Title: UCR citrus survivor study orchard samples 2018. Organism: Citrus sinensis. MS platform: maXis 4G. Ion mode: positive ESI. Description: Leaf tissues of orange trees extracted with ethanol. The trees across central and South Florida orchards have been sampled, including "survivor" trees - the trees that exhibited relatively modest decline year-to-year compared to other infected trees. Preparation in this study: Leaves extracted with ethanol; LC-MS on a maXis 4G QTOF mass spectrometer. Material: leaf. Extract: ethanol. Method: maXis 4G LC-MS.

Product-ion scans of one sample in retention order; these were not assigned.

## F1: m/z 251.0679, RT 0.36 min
251.068 (100.0)
204.034 (10.2)
188.054 (14.0)
188.021 (6.0)
187.080 (5.6)
186.022 (10.5)
185.068 (5.6)
179.063 (5.6)
178.034 (6.9)
164.055 (7.3)
162.107 (8.2)
144.065 (9.5)
136.062 (6.1)
110.978 (5.5)
100.039 (5.6)
97.021 (6.8)
85.027 (11.9)
76.016 (5.8)

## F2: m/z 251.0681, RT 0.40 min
251.067 (100.0)
206.984 (3.0)
206.028 (4.7)
204.090 (4.4)
204.028 (4.4)
197.055 (3.0)
188.025 (3.5)
187.028 (3.0)
186.024 (7.0)
177.068 (3.1)
177.051 (2.6)
175.040 (2.8)
169.012 (3.6)
159.116 (2.5)
142.963 (3.1)
142.013 (4.0)
138.053 (3.0)
112.017 (3.1)

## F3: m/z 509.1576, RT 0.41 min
299.089 (18.6)
289.090 (13.5)
282.082 (13.8)
281.079 (100.0)
269.084 (5.9)
265.166 (2.7)
260.100 (3.2)
259.098 (2.6)
252.072 (5.5)
251.068 (35.6)
245.078 (3.3)
229.081 (3.7)
227.091 (3.7)
203.052 (2.7)
177.052 (4.5)
145.046 (2.7)
121.066 (2.9)
113.036 (5.4)

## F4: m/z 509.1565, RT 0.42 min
299.090 (23.4)
289.089 (9.6)
283.082 (3.1)
282.082 (16.0)
281.079 (100.0)
269.075 (4.8)
261.100 (2.7)
260.099 (5.4)
259.104 (4.2)
252.077 (5.3)
251.069 (41.3)
245.075 (4.4)
229.083 (4.0)
227.092 (2.4)
177.055 (3.8)
136.061 (3.6)
113.036 (8.7)
85.028 (2.6)

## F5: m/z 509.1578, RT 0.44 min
327.157 (2.6)
300.089 (4.4)
299.088 (15.4)
289.087 (8.2)
283.082 (4.3)
282.081 (21.3)
281.079 (100.0)
269.078 (9.0)
260.101 (3.3)
252.073 (5.6)
251.068 (38.5)
245.077 (6.6)
229.088 (5.2)
182.081 (3.3)
177.053 (4.0)
136.064 (2.6)
132.103 (3.7)
113.034 (10.5)

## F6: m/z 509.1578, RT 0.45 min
300.095 (4.7)
299.089 (23.9)
289.092 (10.0)
282.084 (20.6)
281.079 (100.0)
269.080 (9.5)
259.095 (4.1)
252.072 (5.8)
251.070 (44.7)
245.081 (3.9)
234.987 (2.3)
229.086 (3.1)
203.053 (2.5)
189.126 (2.4)
177.058 (5.0)
145.050 (2.7)
145.029 (4.2)
113.035 (9.4)

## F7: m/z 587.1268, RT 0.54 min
587.125 (16.3)
483.079 (17.0)
425.070 (16.3)
339.044 (9.9)
328.162 (15.6)
327.160 (100.0)
321.026 (35.2)
319.103 (10.4)
289.091 (18.5)
275.019 (72.4)
271.093 (12.0)
268.105 (22.4)
261.060 (14.4)
259.096 (24.1)
234.991 (33.3)
229.084 (12.2)
162.055 (15.6)
136.062 (36.9)

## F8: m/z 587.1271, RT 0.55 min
587.127 (20.8)
425.076 (15.0)
328.161 (21.4)
327.159 (100.0)
321.028 (26.4)
303.015 (13.3)
289.089 (29.1)
275.021 (60.7)
271.098 (13.3)
268.103 (19.0)
265.155 (16.2)
259.097 (18.3)
245.120 (9.4)
239.070 (9.8)
234.990 (26.7)
177.055 (9.8)
145.049 (13.3)
136.062 (35.6)

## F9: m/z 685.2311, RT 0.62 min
571.155 (43.8)
420.133 (18.3)
419.131 (45.5)
410.108 (9.7)
409.103 (42.5)
361.214 (11.0)
305.055 (21.8)
286.080 (100.0)
261.102 (10.2)
259.095 (14.4)
245.032 (31.8)
243.063 (10.4)
229.084 (9.6)
203.021 (25.9)
185.011 (30.0)
145.049 (21.7)
127.040 (11.2)
85.028 (31.4)

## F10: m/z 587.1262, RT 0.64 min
587.126 (26.0)
425.078 (19.6)
345.242 (14.1)
328.161 (13.2)
327.159 (100.0)
321.027 (33.4)
303.017 (15.5)
289.089 (26.1)
285.112 (26.0)
275.023 (54.2)
271.091 (13.1)
265.153 (25.9)
260.100 (17.7)
259.095 (22.6)
234.990 (18.2)
229.085 (22.6)
177.053 (16.7)
162.053 (16.1)

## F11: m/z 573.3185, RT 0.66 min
571.154 (5.2)
350.146 (9.9)
349.140 (69.4)
347.251 (5.1)
346.244 (18.6)
345.240 (100.0)
337.059 (5.0)
327.160 (22.7)
289.088 (5.2)
259.099 (6.9)
244.173 (6.5)
243.173 (37.9)
239.072 (4.7)
229.085 (5.5)
183.099 (5.8)
163.147 (4.7)
125.057 (22.8)
81.031 (18.3)

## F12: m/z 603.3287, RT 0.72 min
375.091 (5.0)
350.132 (7.9)
349.141 (51.8)
346.246 (18.6)
345.240 (100.0)
328.167 (6.1)
327.160 (28.9)
289.087 (20.7)
287.109 (13.4)
281.079 (16.1)
271.091 (7.1)
259.091 (10.6)
244.176 (7.4)
243.173 (18.1)
229.083 (5.3)
229.047 (6.0)
125.057 (19.5)
81.030 (6.7)

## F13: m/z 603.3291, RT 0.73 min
349.141 (75.2)
346.247 (30.4)
345.241 (100.0)
328.167 (15.7)
327.157 (60.1)
303.059 (8.9)
289.087 (24.8)
287.111 (12.5)
285.116 (7.7)
281.081 (21.5)
259.097 (33.4)
244.178 (8.4)
243.172 (39.3)
183.101 (14.3)
147.115 (8.8)
127.038 (8.9)
125.058 (34.9)
81.031 (10.3)

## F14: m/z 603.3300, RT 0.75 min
350.144 (10.4)
349.142 (78.6)
346.245 (18.6)
345.243 (100.0)
344.094 (8.4)
328.162 (10.4)
327.159 (33.3)
289.127 (8.9)
289.089 (27.4)
281.079 (9.2)
271.097 (7.5)
260.103 (11.8)
259.101 (11.7)
243.171 (41.3)
229.091 (11.4)
203.050 (6.8)
125.055 (16.4)
81.031 (14.6)

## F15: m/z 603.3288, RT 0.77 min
350.147 (9.7)
349.140 (79.1)
346.246 (30.1)
345.239 (100.0)
337.058 (13.5)
328.165 (14.3)
327.155 (34.4)
290.096 (8.9)
289.087 (12.8)
285.116 (15.5)
259.096 (17.5)
244.180 (12.7)
243.174 (33.9)
229.085 (11.7)
163.150 (10.7)
133.107 (8.5)
125.057 (31.4)
81.032 (17.5)

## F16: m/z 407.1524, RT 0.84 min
407.152 (100.0)
405.173 (30.4)
387.110 (9.5)
349.142 (9.0)
345.240 (8.0)
327.148 (15.1)
233.029 (20.7)
229.085 (24.5)
213.059 (8.0)
199.037 (14.3)
181.082 (17.3)
177.054 (39.4)
174.964 (8.0)
160.996 (10.6)
153.100 (8.3)
145.049 (9.9)
127.046 (11.7)
105.033 (11.5)

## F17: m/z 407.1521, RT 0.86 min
407.152 (100.0)
405.176 (18.6)
405.151 (16.0)
385.056 (13.2)
349.064 (10.1)
327.045 (10.8)
299.215 (8.2)
278.096 (10.8)
257.065 (8.3)
234.968 (12.7)
233.030 (9.0)
229.086 (44.3)
229.037 (9.4)
199.055 (9.2)
199.033 (9.5)
177.050 (15.3)
145.031 (20.5)
141.022 (15.3)

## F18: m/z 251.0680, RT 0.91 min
251.068 (100.0)
234.049 (2.4)
232.095 (2.4)
230.960 (1.6)
230.082 (1.7)
228.061 (1.6)
216.991 (2.0)
195.069 (2.5)
177.050 (2.1)
173.046 (1.9)
144.056 (2.0)
140.067 (2.6)
136.068 (2.5)
129.053 (1.8)
122.995 (2.6)
105.031 (4.1)
98.031 (2.2)
85.029 (1.6)

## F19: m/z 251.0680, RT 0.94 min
251.068 (100.0)
237.998 (1.4)
235.001 (1.2)
231.077 (1.2)
229.085 (1.5)
219.048 (1.2)
203.069 (1.2)
201.079 (1.4)
201.057 (1.9)
177.980 (1.3)
175.027 (1.4)
145.034 (1.3)
139.032 (1.2)
136.063 (2.8)
129.057 (2.1)
120.080 (1.5)
105.032 (3.2)
84.081 (1.2)

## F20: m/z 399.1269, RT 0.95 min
399.128 (100.0)
397.070 (20.6)
386.106 (10.5)
331.053 (7.6)
315.101 (5.7)
285.030 (5.0)
281.086 (6.4)
272.072 (6.2)
268.091 (5.0)
231.064 (6.2)
229.082 (6.8)
204.065 (7.6)
183.100 (5.0)
177.054 (18.5)
145.027 (13.5)
122.072 (5.3)
121.066 (6.3)
85.029 (5.6)

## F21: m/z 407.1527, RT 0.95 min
407.154 (100.0)
405.171 (9.5)
386.099 (4.9)
385.087 (8.2)
267.071 (4.7)
259.093 (6.4)
233.020 (12.8)
229.083 (14.6)
215.010 (4.9)
199.036 (18.6)
181.082 (5.9)
177.051 (10.0)
159.043 (5.2)
145.025 (6.1)
140.069 (7.0)
127.051 (6.4)
105.032 (7.6)
85.029 (6.8)

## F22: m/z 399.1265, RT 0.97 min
399.128 (100.0)
397.074 (22.8)
386.103 (12.1)
285.005 (4.2)
281.073 (7.8)
248.988 (4.9)
239.091 (4.0)
231.060 (4.8)
229.081 (6.6)
229.050 (7.3)
178.058 (5.6)
177.057 (18.9)
152.105 (5.0)
137.066 (5.7)
121.066 (10.1)
115.038 (4.1)
105.033 (5.6)
85.029 (6.3)

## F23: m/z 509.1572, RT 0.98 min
300.095 (5.2)
299.089 (23.4)
283.087 (1.9)
282.083 (19.2)
281.080 (100.0)
269.078 (10.2)
265.155 (1.4)
261.098 (1.4)
259.097 (1.3)
252.072 (5.0)
252.030 (1.2)
251.068 (42.7)
231.095 (1.5)
229.087 (2.2)
227.089 (2.6)
185.042 (1.9)
177.054 (5.4)
145.030 (1.4)

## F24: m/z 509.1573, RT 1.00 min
345.241 (2.2)
322.098 (1.2)
300.094 (3.1)
299.091 (16.8)
283.085 (2.2)
282.083 (16.6)
281.079 (100.0)
269.079 (4.6)
265.158 (1.9)
260.097 (1.0)
252.072 (7.2)
251.069 (44.3)
229.087 (1.4)
227.092 (1.4)
185.041 (1.0)
177.056 (2.9)

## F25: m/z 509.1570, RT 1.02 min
300.091 (2.5)
299.089 (15.3)
299.042 (1.4)
283.081 (1.7)
282.083 (18.1)
281.079 (100.0)
281.021 (2.0)
269.078 (9.3)
261.101 (2.2)
260.095 (3.1)
259.091 (1.6)
252.071 (5.2)
251.067 (36.4)
229.085 (3.7)
185.039 (2.1)
177.054 (3.0)
169.049 (2.1)
105.033 (1.5)

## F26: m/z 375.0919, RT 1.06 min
375.093 (23.3)
373.187 (4.8)
373.115 (2.1)
337.022 (2.5)
329.034 (3.0)
289.052 (23.4)
229.087 (2.8)
203.053 (2.6)
169.055 (3.0)
169.041 (2.1)
151.039 (3.1)
147.111 (1.9)
147.044 (3.8)
145.049 (5.6)
128.041 (10.9)
127.038 (100.0)
116.071 (3.5)
109.028 (3.9)

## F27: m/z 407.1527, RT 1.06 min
407.153 (100.0)
405.166 (9.2)
304.229 (3.5)
285.039 (3.9)
263.137 (3.8)
259.094 (4.5)
251.002 (3.8)
233.027 (17.3)
232.977 (4.0)
229.086 (4.5)
225.148 (3.9)
180.065 (4.4)
178.051 (4.4)
177.055 (15.7)
167.071 (5.6)
146.031 (5.7)
105.034 (6.9)
97.030 (6.3)

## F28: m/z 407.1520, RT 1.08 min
407.152 (100.0)
405.176 (21.3)
391.065 (3.8)
390.145 (3.7)
372.171 (3.3)
340.984 (3.3)
251.097 (4.2)
243.062 (5.0)
229.086 (10.0)
212.992 (4.1)
199.035 (8.5)
177.127 (3.5)
177.055 (9.4)
173.088 (3.7)
127.038 (3.8)
124.994 (3.3)
110.975 (4.1)
99.041 (3.6)

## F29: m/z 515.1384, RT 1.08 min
515.138 (35.8)
513.154 (9.1)
471.148 (15.4)
429.138 (5.5)
289.090 (41.1)
287.079 (6.1)
267.084 (6.9)
260.098 (19.3)
259.097 (100.0)
229.088 (6.0)
229.051 (5.9)
227.071 (5.9)
217.049 (8.4)
205.099 (9.2)
205.050 (8.6)
200.092 (6.7)
189.055 (6.5)
188.070 (16.9)

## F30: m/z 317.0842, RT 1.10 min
317.084 (18.3)
297.059 (1.4)
274.100 (1.7)
273.095 (3.1)
259.097 (3.8)
229.089 (1.5)
195.067 (4.2)
155.034 (2.1)
153.056 (6.6)
147.031 (4.0)
137.024 (4.1)
123.045 (9.3)
119.036 (1.7)
107.038 (1.8)
106.037 (13.0)
105.033 (100.0)
101.022 (4.0)
77.039 (2.1)

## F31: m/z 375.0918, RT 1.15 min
375.091 (31.1)
373.185 (4.8)
373.109 (6.8)
329.122 (3.6)
289.054 (16.0)
245.063 (2.4)
229.037 (1.5)
169.049 (1.6)
159.027 (1.4)
151.039 (5.1)
145.050 (4.8)
137.060 (1.7)
128.042 (10.2)
127.039 (100.0)
120.088 (1.4)
116.070 (3.1)
109.029 (2.8)
105.034 (2.5)

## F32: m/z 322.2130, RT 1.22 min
322.214 (100.0)
306.190 (2.2)
305.189 (19.3)
304.203 (2.2)
299.086 (2.6)
281.081 (15.4)
259.102 (2.4)
251.140 (7.8)
235.116 (6.0)
234.113 (35.8)
178.058 (3.0)
177.054 (71.7)
163.058 (4.3)
162.055 (44.7)
149.060 (3.8)
146.167 (4.7)
146.033 (2.2)
145.029 (17.6)

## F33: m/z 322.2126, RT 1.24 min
322.214 (82.5)
305.190 (16.5)
299.087 (5.0)
281.079 (31.4)
259.094 (4.3)
248.130 (5.2)
234.113 (9.7)
178.058 (7.0)
177.054 (100.0)
163.057 (4.7)
162.056 (95.9)
149.060 (5.2)
146.168 (5.0)
145.029 (16.7)
144.043 (5.7)
129.139 (4.5)
127.038 (7.1)
117.035 (4.1)

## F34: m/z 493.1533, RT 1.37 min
493.153 (41.4)
450.164 (3.6)
449.161 (13.6)
311.119 (2.0)
267.095 (4.8)
266.159 (17.4)
265.156 (100.0)
265.084 (6.5)
248.128 (3.4)
245.101 (2.0)
229.087 (3.3)
178.058 (10.7)
177.055 (73.9)
149.061 (5.4)
146.030 (2.2)
145.028 (15.6)
127.039 (2.7)
117.034 (2.5)

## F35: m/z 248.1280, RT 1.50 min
248.130 (56.0)
230.083 (10.9)
230.039 (4.0)
221.027 (4.4)
203.063 (4.6)
188.096 (3.9)
183.070 (3.8)
177.054 (100.0)
173.083 (6.5)
158.095 (4.3)
149.065 (4.2)
145.030 (21.7)
143.020 (3.6)
134.036 (5.2)
127.036 (3.4)
117.034 (6.3)
97.029 (4.5)
85.028 (6.2)

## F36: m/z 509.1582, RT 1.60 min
507.239 (15.7)
506.226 (17.4)
492.190 (4.5)
380.168 (3.9)
326.134 (8.2)
299.091 (20.5)
282.082 (18.9)
281.079 (100.0)
269.080 (7.6)
264.122 (37.9)
252.071 (5.9)
251.069 (39.9)
205.124 (5.0)
181.049 (7.2)
177.056 (18.4)
150.092 (11.5)
145.027 (8.1)
127.039 (4.3)

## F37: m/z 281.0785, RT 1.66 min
281.077 (100.0)
279.173 (22.6)
258.086 (9.7)
245.089 (14.4)
234.150 (11.4)
229.087 (17.4)
221.083 (32.0)
185.045 (10.5)
178.058 (13.3)
177.056 (30.5)
167.074 (11.8)
155.088 (8.2)
147.044 (8.2)
145.027 (59.4)
118.037 (9.7)
117.031 (9.3)
95.083 (9.2)
86.097 (9.7)

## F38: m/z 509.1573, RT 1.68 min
507.231 (6.5)
507.168 (4.1)
506.229 (19.5)
489.196 (3.5)
488.186 (4.6)
326.141 (4.2)
299.088 (30.4)
282.081 (18.2)
281.079 (100.0)
269.087 (6.8)
252.070 (6.9)
251.067 (34.2)
207.068 (5.2)
178.055 (4.6)
177.055 (12.2)
175.040 (4.0)
167.068 (3.7)
127.037 (3.6)

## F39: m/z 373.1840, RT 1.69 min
373.184 (100.0)
371.166 (31.0)
357.105 (1.9)
327.155 (3.0)
325.111 (1.9)
325.082 (2.0)
259.096 (1.9)
250.073 (2.5)
248.127 (3.7)
212.127 (1.9)
209.157 (3.5)
209.072 (2.5)
179.068 (2.1)
177.130 (1.9)
177.056 (16.9)
147.045 (1.8)
145.027 (3.0)
127.045 (2.8)

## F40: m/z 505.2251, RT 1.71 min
505.227 (100.0)
503.213 (8.5)
488.194 (2.3)
373.182 (2.4)
326.137 (3.1)
325.104 (2.3)
281.080 (9.4)
260.098 (2.6)
259.097 (23.5)
251.072 (5.3)
245.191 (2.2)
229.087 (9.6)
229.048 (2.0)
207.065 (4.1)
177.055 (11.2)
175.039 (2.1)
173.140 (1.6)
145.029 (2.5)

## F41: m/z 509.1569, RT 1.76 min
507.239 (22.0)
506.241 (9.1)
327.145 (5.5)
299.089 (16.1)
282.081 (12.7)
281.080 (100.0)
259.098 (6.3)
252.072 (8.6)
251.068 (35.5)
208.069 (6.1)
207.063 (12.9)
177.056 (14.4)
167.073 (4.1)
160.116 (4.0)
145.029 (6.4)
127.037 (4.9)
103.038 (8.0)
85.027 (3.8)

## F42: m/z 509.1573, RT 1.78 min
507.240 (13.0)
506.220 (11.5)
489.196 (8.9)
488.195 (13.6)
326.142 (12.6)
299.090 (16.9)
282.082 (19.0)
281.079 (100.0)
269.078 (11.8)
259.096 (12.0)
252.074 (9.2)
251.068 (51.7)
208.069 (8.4)
207.067 (21.4)
181.051 (10.0)
177.056 (25.0)
167.073 (8.5)
145.028 (12.0)

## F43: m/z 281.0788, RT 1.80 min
281.077 (100.0)
264.095 (18.0)
246.041 (12.1)
234.080 (10.1)
229.086 (11.8)
223.991 (9.9)
213.125 (9.9)
178.966 (10.1)
177.053 (10.8)
175.042 (9.6)
146.125 (9.9)
145.064 (12.6)
138.054 (10.1)
127.010 (10.8)
125.058 (15.8)
120.080 (11.1)
120.045 (12.1)
81.070 (12.6)

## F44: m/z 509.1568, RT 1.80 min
506.228 (12.9)
489.191 (9.9)
488.193 (16.6)
326.138 (14.5)
299.091 (18.8)
282.081 (20.3)
281.080 (100.0)
260.103 (23.0)
259.099 (43.8)
251.069 (42.2)
207.065 (15.7)
181.047 (11.0)
177.054 (39.1)
175.038 (15.9)
167.069 (8.0)
145.030 (12.9)
127.038 (9.0)
121.065 (16.8)

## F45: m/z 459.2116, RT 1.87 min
457.174 (16.8)
415.195 (7.5)
413.173 (3.5)
373.187 (4.8)
265.158 (5.8)
248.130 (3.5)
230.090 (18.2)
229.086 (100.0)
187.041 (3.9)
177.054 (9.3)
175.039 (4.8)
170.080 (3.4)
169.125 (7.9)
169.098 (11.8)
152.070 (3.9)
147.044 (3.1)
127.039 (5.5)
110.023 (3.1)

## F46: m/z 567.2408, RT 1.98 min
567.241 (100.0)
565.258 (12.2)
482.207 (10.8)
481.203 (75.0)
439.182 (34.3)
327.159 (10.5)
299.111 (9.7)
284.117 (15.2)
265.069 (9.6)
260.121 (12.3)
259.119 (49.5)
230.090 (15.5)
229.084 (15.2)
207.067 (30.3)
177.055 (16.5)
175.039 (21.3)
137.061 (13.7)
121.064 (12.2)

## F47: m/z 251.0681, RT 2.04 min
251.068 (100.0)
249.113 (27.2)
234.118 (10.2)
232.103 (8.8)
206.080 (12.7)
205.076 (8.5)
190.059 (9.2)
188.075 (18.8)
177.053 (14.5)
171.043 (10.6)
170.074 (8.8)
160.082 (8.9)
159.078 (8.1)
153.068 (8.6)
147.044 (10.3)
145.105 (9.1)
145.023 (9.2)
120.082 (9.9)

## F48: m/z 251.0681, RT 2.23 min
251.067 (100.0)
232.154 (6.2)
223.128 (6.5)
217.121 (9.4)
215.142 (10.6)
207.017 (6.1)
206.048 (5.2)
205.159 (5.8)
195.062 (7.2)
177.057 (18.5)
173.058 (6.8)
157.105 (5.6)
151.077 (7.8)
145.061 (5.4)
145.027 (6.9)
121.099 (6.5)
101.026 (5.1)
95.083 (8.3)

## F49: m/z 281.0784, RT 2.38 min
281.076 (100.0)
279.137 (10.9)
263.099 (10.6)
261.100 (11.9)
258.116 (14.9)
247.145 (10.9)
247.073 (10.6)
215.099 (12.5)
196.068 (9.8)
183.002 (11.1)
180.079 (10.6)
179.101 (9.6)
145.028 (9.6)
142.043 (9.8)
131.049 (10.6)
121.101 (10.9)
120.045 (15.6)
109.100 (18.3)

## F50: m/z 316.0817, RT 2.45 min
316.083 (100.0)
302.062 (11.0)
301.057 (73.9)
300.048 (34.3)
286.035 (7.2)
285.022 (2.6)
273.063 (8.4)
259.097 (2.6)
258.039 (7.1)
256.025 (2.8)
243.055 (3.7)
230.045 (5.0)
202.047 (2.6)
186.051 (2.7)
185.045 (3.7)
175.038 (3.9)
170.094 (2.7)
137.060 (3.8)

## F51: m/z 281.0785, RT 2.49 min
281.079 (100.0)
263.088 (26.1)
253.116 (11.7)
253.040 (9.3)
200.052 (12.0)
184.025 (10.6)
165.107 (9.5)
160.057 (11.2)
159.080 (9.3)
153.131 (12.0)
151.022 (13.4)
147.047 (11.7)
143.045 (9.5)
137.058 (25.9)
133.055 (10.6)
124.018 (10.6)
114.088 (10.1)
98.975 (12.5)

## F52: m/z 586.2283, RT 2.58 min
586.228 (100.0)
382.178 (4.2)
381.175 (18.8)
380.170 (87.4)
336.143 (4.3)
327.160 (5.1)
259.100 (2.4)
228.099 (2.8)
219.120 (8.1)
218.117 (44.7)
208.068 (5.7)
207.066 (41.8)
200.107 (10.3)
179.071 (3.2)
175.039 (23.1)
174.091 (10.6)
147.044 (7.7)
119.049 (6.8)

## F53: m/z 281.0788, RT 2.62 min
281.081 (100.0)
268.115 (11.8)
268.079 (9.9)
258.095 (12.1)
253.062 (9.9)
220.049 (12.7)
217.941 (10.7)
207.066 (49.0)
195.081 (10.7)
193.125 (10.4)
176.043 (11.8)
175.036 (29.0)
175.019 (9.6)
154.061 (10.7)
129.055 (10.4)
123.042 (9.3)
120.054 (12.4)
119.048 (20.6)

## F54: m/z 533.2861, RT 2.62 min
533.287 (47.0)
370.122 (2.3)
369.119 (12.9)
355.117 (3.2)
351.110 (5.4)
259.096 (8.0)
208.070 (12.2)
207.066 (100.0)
177.055 (3.8)
176.043 (2.4)
175.039 (26.8)
160.074 (3.2)
147.080 (2.9)
147.044 (7.6)
127.038 (2.1)
121.100 (4.2)
119.049 (6.4)
85.028 (2.1)

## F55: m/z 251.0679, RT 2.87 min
251.070 (100.0)
249.067 (6.3)
234.027 (8.9)
233.114 (8.1)
229.100 (8.7)
217.933 (11.0)
210.062 (6.8)
196.127 (7.1)
193.112 (8.9)
193.083 (11.3)
193.002 (8.4)
175.111 (8.7)
167.009 (8.9)
163.114 (9.7)
149.097 (6.6)
133.101 (8.1)
132.084 (8.4)
116.069 (13.4)

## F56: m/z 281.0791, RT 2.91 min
281.080 (100.0)
263.003 (10.0)
240.094 (19.4)
239.960 (9.7)
239.069 (8.8)
237.034 (9.4)
219.095 (11.5)
201.055 (11.8)
160.116 (10.6)
154.077 (10.0)
145.027 (15.1)
142.965 (8.2)
133.106 (9.1)
132.101 (11.2)
129.067 (14.8)
128.066 (13.0)
119.076 (10.3)
98.030 (7.9)

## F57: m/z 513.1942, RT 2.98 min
513.194 (100.0)
511.245 (2.5)
429.165 (5.5)
428.164 (17.5)
427.157 (77.9)
409.147 (9.6)
400.705 (2.3)
367.135 (2.5)
365.158 (4.3)
283.081 (2.5)
282.079 (4.3)
281.079 (10.1)
259.097 (8.4)
252.073 (2.5)
229.121 (2.5)
207.063 (3.7)
161.093 (2.2)
127.039 (3.2)

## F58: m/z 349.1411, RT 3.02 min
349.143 (100.0)
347.263 (6.0)
347.199 (5.5)
347.083 (15.5)
332.047 (6.7)
294.964 (5.0)
273.041 (4.4)
260.068 (4.1)
260.049 (3.9)
234.132 (4.4)
218.075 (4.0)
217.087 (5.2)
213.121 (4.8)
207.070 (9.7)
175.039 (4.5)
168.999 (3.9)
167.109 (3.9)
167.070 (4.0)

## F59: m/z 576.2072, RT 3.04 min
576.211 (64.6)
573.221 (10.0)
400.159 (17.2)
350.150 (10.1)
349.143 (44.6)
345.240 (21.9)
329.157 (21.0)
328.155 (92.3)
207.065 (33.4)
205.106 (10.2)
204.102 (19.0)
178.059 (10.1)
177.055 (100.0)
175.039 (9.5)
152.106 (9.8)
147.041 (10.0)
145.028 (27.0)
121.064 (25.9)

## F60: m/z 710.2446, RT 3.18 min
530.167 (27.4)
501.157 (26.0)
500.154 (100.0)
499.305 (17.7)
469.133 (15.9)
468.128 (82.1)
355.116 (20.0)
353.103 (32.8)
294.084 (15.5)
293.079 (16.8)
251.070 (22.9)
207.066 (78.6)
201.051 (16.2)
177.057 (25.7)
175.039 (20.3)
167.070 (22.9)
153.054 (96.3)
125.061 (18.5)

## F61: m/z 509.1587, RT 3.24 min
467.228 (7.2)
348.107 (36.3)
345.096 (5.0)
333.083 (18.9)
308.165 (9.6)
299.087 (11.4)
282.086 (16.1)
281.079 (100.0)
272.053 (5.3)
269.079 (11.5)
260.129 (5.3)
252.070 (9.6)
251.068 (60.7)
244.094 (5.1)
243.121 (6.2)
242.115 (5.1)
212.070 (5.2)
177.054 (21.1)

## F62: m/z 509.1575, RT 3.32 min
507.223 (12.7)
507.146 (5.0)
337.057 (6.6)
300.096 (5.7)
299.090 (12.7)
289.055 (4.1)
282.082 (24.7)
281.079 (100.0)
269.077 (7.2)
252.071 (6.2)
251.068 (39.0)
240.069 (7.1)
208.064 (4.4)
207.067 (5.6)
177.054 (12.8)
173.097 (3.8)
149.060 (4.0)
145.029 (5.9)

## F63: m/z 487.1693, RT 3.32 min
326.128 (8.4)
325.128 (23.1)
265.088 (7.5)
260.102 (19.3)
259.095 (97.9)
230.091 (10.1)
229.086 (30.2)
229.048 (15.1)
217.048 (7.5)
201.161 (7.4)
189.053 (7.2)
181.085 (19.6)
177.054 (100.0)
163.077 (28.8)
145.028 (21.2)
135.079 (10.0)
133.064 (7.1)
107.084 (9.3)

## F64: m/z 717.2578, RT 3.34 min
717.262 (100.0)
715.281 (16.4)
632.229 (23.2)
631.219 (62.5)
547.198 (16.1)
546.196 (19.0)
545.179 (61.3)
527.171 (20.6)
485.163 (23.6)
337.104 (22.7)
325.115 (18.7)
209.076 (23.6)
207.062 (38.5)
191.070 (16.3)
181.050 (21.2)
177.054 (41.8)
137.060 (18.4)
121.103 (15.3)

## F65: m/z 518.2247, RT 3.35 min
518.225 (11.9)
500.226 (4.6)
460.179 (3.3)
459.172 (7.1)
458.167 (38.3)
337.109 (3.6)
297.115 (4.9)
296.113 (16.8)
260.099 (3.4)
259.095 (21.2)
199.148 (3.2)
177.060 (3.6)
159.119 (3.1)
152.074 (4.1)
143.106 (6.3)
135.062 (9.6)
134.059 (100.0)
109.029 (2.7)

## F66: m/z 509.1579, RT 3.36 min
507.219 (15.0)
507.148 (6.8)
348.111 (45.2)
333.081 (17.9)
315.073 (10.8)
299.092 (17.9)
282.081 (13.9)
281.078 (100.0)
269.076 (7.3)
258.113 (5.6)
252.073 (9.2)
251.069 (44.7)
247.135 (12.4)
240.067 (10.6)
219.137 (10.1)
199.039 (6.1)
177.053 (19.4)
109.101 (6.4)

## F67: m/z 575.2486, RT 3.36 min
575.248 (25.8)
471.235 (32.7)
454.231 (17.7)
453.229 (26.0)
409.240 (23.3)
407.221 (17.9)
369.121 (17.7)
350.141 (22.0)
349.144 (99.3)
346.248 (24.5)
345.240 (63.9)
331.082 (100.0)
316.057 (38.4)
243.169 (18.5)
207.066 (49.2)
177.056 (48.7)
175.037 (19.3)
81.032 (26.0)

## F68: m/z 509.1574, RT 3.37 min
507.212 (11.8)
421.136 (4.4)
349.121 (4.7)
348.109 (45.1)
315.073 (15.4)
300.048 (4.1)
299.089 (22.2)
287.079 (8.8)
282.082 (16.0)
281.078 (100.0)
269.075 (8.9)
252.071 (8.5)
251.069 (35.0)
247.133 (4.3)
240.069 (8.2)
188.067 (4.5)
177.052 (5.2)
147.079 (4.2)

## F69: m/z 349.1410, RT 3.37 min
349.143 (100.0)
347.170 (4.4)
347.085 (11.1)
320.074 (6.6)
311.114 (5.1)
299.068 (4.6)
274.073 (11.0)
229.139 (5.4)
224.056 (4.9)
209.097 (4.6)
204.074 (5.7)
201.089 (4.9)
191.070 (5.6)
175.033 (7.3)
151.037 (5.0)
145.089 (4.5)
133.066 (7.0)
123.116 (6.6)

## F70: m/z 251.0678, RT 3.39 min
251.067 (100.0)
234.154 (8.5)
229.030 (6.0)
213.052 (9.6)
206.093 (7.6)
196.069 (6.6)
189.161 (6.8)
187.151 (7.6)
149.118 (4.9)
149.059 (9.3)
147.039 (6.0)
141.089 (9.0)
129.012 (10.4)
97.065 (7.9)

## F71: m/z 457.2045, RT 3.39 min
457.205 (100.0)
401.234 (3.7)
372.170 (7.1)
371.168 (40.3)
311.146 (5.0)
230.089 (18.0)
229.086 (73.4)
213.052 (2.9)
201.057 (5.3)
191.141 (3.4)
185.061 (2.5)
176.042 (3.8)
175.038 (6.8)
159.051 (2.6)
147.046 (6.2)
135.078 (3.3)
123.115 (2.8)
123.080 (3.0)

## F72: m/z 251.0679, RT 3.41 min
251.068 (100.0)
233.120 (5.8)
206.076 (2.9)
203.077 (5.6)
195.069 (7.1)
187.114 (9.0)
128.057 (6.9)
123.031 (2.3)
122.027 (10.4)
120.044 (7.9)
111.009 (5.6)
109.067 (8.3)
98.976 (8.1)
85.028 (22.5)

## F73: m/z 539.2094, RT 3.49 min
539.209 (100.0)
537.262 (2.2)
454.175 (14.2)
453.173 (48.5)
446.147 (2.5)
436.169 (2.6)
435.161 (8.4)
393.149 (2.7)
391.164 (2.3)
374.157 (2.1)
311.146 (2.3)
299.091 (3.9)
284.091 (4.6)
282.085 (7.3)
281.079 (29.7)
280.131 (2.2)
271.132 (2.6)
127.040 (3.4)

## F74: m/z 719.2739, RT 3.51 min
719.273 (100.0)
717.267 (6.9)
704.383 (6.8)
703.382 (13.6)
685.368 (11.8)
634.243 (10.2)
633.238 (45.0)
548.199 (22.4)
547.198 (54.5)
529.191 (13.4)
487.180 (18.9)
208.067 (9.9)
207.066 (45.2)
179.071 (6.5)
175.039 (11.5)
161.058 (5.7)
147.045 (5.0)
137.059 (10.2)
